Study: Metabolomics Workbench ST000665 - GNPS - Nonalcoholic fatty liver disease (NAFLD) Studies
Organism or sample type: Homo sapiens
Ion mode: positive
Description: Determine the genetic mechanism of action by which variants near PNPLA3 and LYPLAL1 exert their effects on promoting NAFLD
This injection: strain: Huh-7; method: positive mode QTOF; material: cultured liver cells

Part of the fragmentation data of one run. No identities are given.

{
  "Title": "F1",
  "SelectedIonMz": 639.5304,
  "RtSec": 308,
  "mass": [59.0620, 195.0560, 285.3337, 339.2870, 401.4335, 542.4199, 581.5341, 604.4446, 639.5237],
  "h": [16, 7, 5, 5, 3, 2, 7, 14, 100]
}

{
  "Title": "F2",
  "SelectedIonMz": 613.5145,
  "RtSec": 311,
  "mass": [59.0622, 116.9668, 195.0360, 419.4012, 488.0470, 560.4724, 613.5124],
  "h": [18, 6, 87, 37, 4, 4, 100]
}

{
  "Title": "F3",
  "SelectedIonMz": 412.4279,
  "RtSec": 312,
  "mass": [59.0635, 83.0859, 100.1137, 139.1119, 146.8668, 148.8896, 150.0308, 151.0265, 217.0219, 218.0205, 232.9803, 250.9952, 254.2842, 263.1555, 282.3163, 293.0064, 311.0243, 352.0456, 354.3715, 394.4070, 395.2730, 395.3965],
  "h": [99, 10, 100, 5, 7, 12, 9, 7, 31, 34, 83, 13, 5, 9, 18, 58, 10, 26, 41, 35, 12, 6]
}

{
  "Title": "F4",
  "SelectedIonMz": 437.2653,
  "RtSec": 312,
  "mass": [59.0617, 100.1105, 116.9656, 149.0239, 167.0371, 195.0345, 256.9616, 274.9649, 317.1649, 338.3448, 338.8880, 392.2847, 420.3101, 420.3337, 437.2625],
  "h": [69, 30, 7, 29, 4, 46, 84, 5, 11, 62, 6, 24, 22, 13, 100]
}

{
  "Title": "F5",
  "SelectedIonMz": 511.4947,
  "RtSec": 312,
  "mass": [59.0633, 111.1040, 284.3201, 511.5013],
  "h": [24, 2, 8, 100]
}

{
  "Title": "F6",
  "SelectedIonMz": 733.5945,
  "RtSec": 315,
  "mass": [184.0734, 675.5461],
  "h": [47, 100]
}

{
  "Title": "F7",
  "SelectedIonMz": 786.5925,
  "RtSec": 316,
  "mass": [184.0732, 599.5101, 600.5062, 601.5101, 627.5263, 645.5352, 728.5263, 768.5537, 786.5916],
  "h": [19, 1, 2, 11, 2, 1, 25, 16, 100]
}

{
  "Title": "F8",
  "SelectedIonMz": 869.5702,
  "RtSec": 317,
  "mass": [184.0736, 675.5419],
  "h": [20, 100]
}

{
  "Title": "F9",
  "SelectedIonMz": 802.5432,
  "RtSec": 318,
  "mass": [184.0726, 185.0777, 195.0367, 325.2749, 339.2873, 349.2750, 608.4635, 613.5102, 643.5228, 661.5441, 703.5045, 744.5442, 767.5134, 784.5822, 785.5387],
  "h": [100, 5, 6, 6, 9, 7, 13, 5, 14, 6, 6, 6, 4, 90, 5]
}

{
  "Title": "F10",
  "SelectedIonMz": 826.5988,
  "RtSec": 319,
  "mass": [184.0733, 808.5848, 826.5897],
  "h": [22, 100, 100]
}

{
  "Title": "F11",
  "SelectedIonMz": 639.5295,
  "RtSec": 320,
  "mass": [59.0619, 195.0370, 312.2962, 328.3139, 329.3343, 339.2845, 340.2894, 397.3524, 581.5710, 639.5325],
  "h": [21, 5, 4, 2, 4, 4, 3, 2, 3, 100]
}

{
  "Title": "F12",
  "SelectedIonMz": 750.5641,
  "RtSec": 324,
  "mass": [146.9807, 184.0727, 411.0443, 478.3312, 496.3383, 545.4562, 565.5087, 567.4369, 691.4330, 748.0912, 748.1660, 750.5594],
  "h": [2, 17, 1, 1, 4, 2, 2, 12, 10, 2, 1, 100]
}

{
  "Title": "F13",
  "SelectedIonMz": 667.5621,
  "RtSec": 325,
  "mass": [59.0631, 195.0373, 260.1414, 294.2221, 340.3617, 473.3777, 607.4839, 632.4800, 632.5046, 667.5645],
  "h": [25, 1, 1, 4, 20, 3, 3, 3, 16, 100]
}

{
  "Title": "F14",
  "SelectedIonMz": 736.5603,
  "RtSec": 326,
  "mass": [184.0732, 311.2601, 595.4726, 678.5119],
  "h": [8, 8, 100, 25]
}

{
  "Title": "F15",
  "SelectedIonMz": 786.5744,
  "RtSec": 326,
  "mass": [184.0725, 601.5187, 627.5245, 645.5432, 728.5260, 768.5530],
  "h": [32, 100, 7, 10, 52, 16]
}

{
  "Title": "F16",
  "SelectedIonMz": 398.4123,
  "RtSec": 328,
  "mass": [59.0628, 282.3123, 340.3570, 340.3793, 356.3477, 381.2022],
  "h": [100, 8, 16, 5, 7, 5]
}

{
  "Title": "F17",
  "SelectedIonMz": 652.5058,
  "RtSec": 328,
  "mass": [253.2219, 523.4708, 535.5311, 553.5268],
  "h": [13, 100, 9, 24]
}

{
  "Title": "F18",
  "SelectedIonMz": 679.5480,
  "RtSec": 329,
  "mass": [184.0736, 185.0762, 186.0779, 340.3606, 550.4913],
  "h": [100, 23, 5, 5, 41]
}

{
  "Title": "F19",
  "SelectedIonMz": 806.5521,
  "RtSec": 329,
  "mass": [125.0003, 184.0732, 262.0439, 339.2834, 450.2325, 619.4163, 621.4834, 623.4553, 647.4412, 647.4991, 647.5188, 661.4628, 665.5043, 707.5452, 709.5305, 724.5281, 724.5573, 747.5020, 748.5460, 788.4818, 788.5247, 806.5530],
  "h": [1, 12, 1, 3, 1, 1, 1, 1, 1, 1, 3, 1, 8, 1, 1, 1, 2, 4, 15, 3, 14, 100]
}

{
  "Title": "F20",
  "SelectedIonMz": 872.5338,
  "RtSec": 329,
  "mass": [184.0731, 677.5500, 678.5087, 678.5602, 812.4930, 872.5349],
  "h": [26, 5, 100, 48, 6, 29]
}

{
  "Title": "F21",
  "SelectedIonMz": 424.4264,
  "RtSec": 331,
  "mass": [59.0624, 239.1428, 322.3123, 364.2666, 366.3598, 407.2517, 424.4243],
  "h": [100, 7, 56, 6, 5, 6, 53]
}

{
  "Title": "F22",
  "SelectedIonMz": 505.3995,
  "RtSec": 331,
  "mass": [59.0628, 195.0337, 505.4019],
  "h": [45, 4, 100]
}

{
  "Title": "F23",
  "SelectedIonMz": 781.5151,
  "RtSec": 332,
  "mass": [184.0733, 185.0732, 186.0754, 269.0042, 282.0515, 342.0161, 344.0150, 356.0711, 357.0653, 358.0691, 373.0988, 374.1023, 375.1000, 376.0970, 394.3022, 431.0919, 576.5034, 598.4858, 639.5031, 640.5019, 699.5382, 746.2044],
  "h": [37, 10, 8, 7, 6, 8, 7, 11, 15, 12, 10, 11, 9, 8, 9, 7, 6, 6, 10, 100, 11, 15]
}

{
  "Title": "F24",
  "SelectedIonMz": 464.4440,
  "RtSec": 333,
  "mass": [149.0241, 165.0907, 236.2384, 270.3160, 289.1788, 429.3744, 447.3471, 447.3828],
  "h": [5, 15, 9, 63, 4, 100, 22, 5]
}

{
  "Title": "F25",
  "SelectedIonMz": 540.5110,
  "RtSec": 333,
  "mass": [59.0624, 89.0589, 100.1161, 133.0936, 195.0387, 207.0972, 327.2007, 464.4504, 477.3978, 523.3978, 523.4211, 540.5087],
  "h": [34, 3, 3, 6, 13, 8, 29, 17, 1, 11, 5, 100]
}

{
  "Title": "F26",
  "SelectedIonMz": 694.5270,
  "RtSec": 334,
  "mass": [184.0738, 185.0792, 579.5385, 652.4719, 659.5007, 659.5298, 677.5858, 694.5266],
  "h": [16, 3, 15, 1, 1, 1, 1, 100]
}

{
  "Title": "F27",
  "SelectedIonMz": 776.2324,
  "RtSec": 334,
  "mass": [184.0744, 207.0314, 223.0633, 266.9991, 281.0504, 297.0832, 341.0183, 355.0702, 359.0281, 371.1007, 389.1158, 415.0368, 429.0880, 445.1208, 503.1068, 519.1404, 593.4542, 717.4442, 741.1976, 776.2309],
  "h": [4, 2, 7, 9, 18, 6, 15, 45, 2, 46, 2, 4, 22, 22, 17, 5, 3, 4, 16, 100]
}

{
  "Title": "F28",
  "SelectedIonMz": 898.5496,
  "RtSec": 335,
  "mass": [184.0734, 704.5241, 898.5535],
  "h": [11, 100, 25]
}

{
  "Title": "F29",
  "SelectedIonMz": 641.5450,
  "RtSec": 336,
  "mass": [59.0624, 116.9682, 195.0357, 641.5464],
  "h": [22, 6, 89, 100]
}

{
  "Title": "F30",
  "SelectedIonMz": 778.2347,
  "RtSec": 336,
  "mass": [184.0729, 223.0639, 266.9975, 281.0497, 282.0526, 341.0173, 343.0186, 355.0678, 356.0681, 357.0695, 371.1027, 372.0996, 373.1005, 429.0887, 430.0880, 431.0912, 445.1192, 447.1164, 505.1069, 589.5226, 743.1926, 778.2294],
  "h": [65, 6, 6, 8, 5, 7, 6, 14, 11, 22, 15, 9, 19, 8, 5, 11, 8, 12, 9, 29, 18, 100]
}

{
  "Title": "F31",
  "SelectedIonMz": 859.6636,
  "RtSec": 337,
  "mass": [184.0731, 339.2891, 625.5190, 842.5131, 859.6606],
  "h": [11, 6, 100, 14, 95]
}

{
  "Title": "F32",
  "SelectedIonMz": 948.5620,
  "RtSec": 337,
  "mass": [184.0730, 754.5369, 948.5714],
  "h": [11, 100, 26]
}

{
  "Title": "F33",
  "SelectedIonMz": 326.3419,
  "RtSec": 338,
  "mass": [59.0602, 181.0150, 195.0404, 282.3132, 309.1966, 309.2207, 326.3437],
  "h": [3, 3, 4, 55, 4, 7, 100]
}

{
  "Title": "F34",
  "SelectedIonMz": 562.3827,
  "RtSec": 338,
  "mass": [116.9685, 195.0363, 368.3527, 562.3831],
  "h": [9, 100, 12, 12]
}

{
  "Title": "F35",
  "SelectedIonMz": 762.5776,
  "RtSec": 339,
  "mass": [184.0734, 577.5189, 621.4885, 704.5230, 762.5720],
  "h": [23, 5, 17, 100, 34]
}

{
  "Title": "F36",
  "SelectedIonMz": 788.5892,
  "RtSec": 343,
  "mass": [184.0736, 603.5266, 730.5389, 788.5970],
  "h": [18, 5, 100, 33]
}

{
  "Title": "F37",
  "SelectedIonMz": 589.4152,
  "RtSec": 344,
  "mass": [59.0629, 195.0361, 201.0429, 299.2576, 300.2646, 311.2602, 313.2763, 314.2775, 395.0772, 533.3501, 536.4727, 554.4551, 572.4846, 589.4153],
  "h": [13, 1, 1, 1, 1, 1, 5, 5, 1, 18, 3, 5, 1, 100]
}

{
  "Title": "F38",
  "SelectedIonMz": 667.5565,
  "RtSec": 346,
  "mass": [59.0623, 195.0366, 271.1574, 311.2713, 313.2755, 340.2953, 538.4905, 552.5128, 607.3903, 632.4998, 650.4876, 650.5656, 667.5609],
  "h": [12, 1, 1, 1, 1, 1, 19, 1, 1, 5, 1, 2, 100]
}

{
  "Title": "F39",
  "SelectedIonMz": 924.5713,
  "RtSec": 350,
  "mass": [184.0738, 730.5372, 924.5686],
  "h": [11, 100, 20]
}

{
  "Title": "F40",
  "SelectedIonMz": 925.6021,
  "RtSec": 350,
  "mass": [184.0732, 730.5376, 731.5408],
  "h": [12, 18, 100]
}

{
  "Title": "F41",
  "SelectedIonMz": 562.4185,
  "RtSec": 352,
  "mass": [116.9675, 195.0359, 433.3325, 489.3945, 562.4167],
  "h": [11, 100, 12, 9, 25]
}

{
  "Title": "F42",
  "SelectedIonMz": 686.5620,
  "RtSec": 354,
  "mass": [238.2518, 250.2534, 264.2667, 268.2661, 488.4790, 506.4982, 524.5018, 668.5444, 686.5607],
  "h": [5, 38, 4, 5, 15, 46, 9, 100, 50]
}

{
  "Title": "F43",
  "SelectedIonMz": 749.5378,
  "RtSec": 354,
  "mass": [184.0728, 497.3427, 564.5137, 577.5152, 691.5740],
  "h": [36, 10, 9, 100, 32]
}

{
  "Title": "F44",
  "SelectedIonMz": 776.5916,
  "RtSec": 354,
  "mass": [184.0734, 577.5220, 591.5344, 718.5381],
  "h": [22, 5, 19, 100]
}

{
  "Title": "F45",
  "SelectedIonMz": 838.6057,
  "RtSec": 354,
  "mass": [184.0734, 653.5398, 780.5556],
  "h": [14, 18, 100]
}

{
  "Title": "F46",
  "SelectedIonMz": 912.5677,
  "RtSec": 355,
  "mass": [184.0735, 718.5384, 912.5674],
  "h": [12, 100, 25]
}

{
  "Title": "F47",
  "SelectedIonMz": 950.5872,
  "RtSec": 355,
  "mass": [184.0729, 756.5527, 950.5803],
  "h": [11, 100, 25]
}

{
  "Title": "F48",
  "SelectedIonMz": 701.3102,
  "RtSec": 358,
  "mass": [125.0011, 184.0733, 560.4717],
  "h": [7, 100, 32]
}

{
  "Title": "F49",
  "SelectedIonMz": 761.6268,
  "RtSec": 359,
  "mass": [184.0732, 703.5755],
  "h": [36, 100]
}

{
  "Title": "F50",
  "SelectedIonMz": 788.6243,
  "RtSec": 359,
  "mass": [184.0734, 603.5351, 647.5040, 730.5386, 788.6146],
  "h": [22, 100, 79, 61, 31]
}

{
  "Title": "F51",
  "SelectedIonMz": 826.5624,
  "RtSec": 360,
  "mass": [184.0730, 341.3060, 627.5358, 641.5537, 768.5557, 808.5859, 826.5679],
  "h": [14, 8, 91, 5, 69, 6, 100]
}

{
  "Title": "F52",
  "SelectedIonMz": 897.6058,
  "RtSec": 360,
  "mass": [184.0730, 703.5744, 897.6003],
  "h": [21, 100, 20]
}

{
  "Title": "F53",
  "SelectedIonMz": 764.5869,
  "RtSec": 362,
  "mass": [184.0733, 337.2747, 623.5046, 706.5396],
  "h": [18, 9, 100, 79]
}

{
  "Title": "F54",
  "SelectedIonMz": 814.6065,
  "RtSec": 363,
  "mass": [184.0734, 629.5432, 756.5548, 814.5992],
  "h": [16, 15, 100, 29]
}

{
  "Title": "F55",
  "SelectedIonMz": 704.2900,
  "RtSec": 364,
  "mass": [184.0741, 185.0770, 686.5685],
  "h": [100, 22, 4]
}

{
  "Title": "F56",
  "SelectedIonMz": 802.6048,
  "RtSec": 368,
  "mass": [184.0733, 617.5480, 744.5524, 802.5931],
  "h": [20, 8, 100, 67]
}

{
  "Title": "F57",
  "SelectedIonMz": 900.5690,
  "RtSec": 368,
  "mass": [184.0739, 706.5396, 900.5634],
  "h": [14, 100, 29]
}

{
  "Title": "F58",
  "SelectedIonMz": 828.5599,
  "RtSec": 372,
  "mass": [184.0734, 623.5002, 629.5518, 643.5618, 645.4851, 769.4780, 770.5695, 810.6005, 825.9153, 828.5538],
  "h": [5, 1, 9, 1, 13, 13, 18, 1, 1, 100]
}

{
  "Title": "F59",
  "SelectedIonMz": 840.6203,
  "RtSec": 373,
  "mass": [184.0735, 655.5602, 782.5693],
  "h": [14, 14, 100]
}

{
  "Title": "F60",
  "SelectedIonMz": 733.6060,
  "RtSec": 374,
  "mass": [86.0978, 125.0002, 184.0730, 184.8510, 184.9630, 185.0756, 604.5367, 731.2055],
  "h": [4, 11, 100, 4, 8, 41, 7, 15]
}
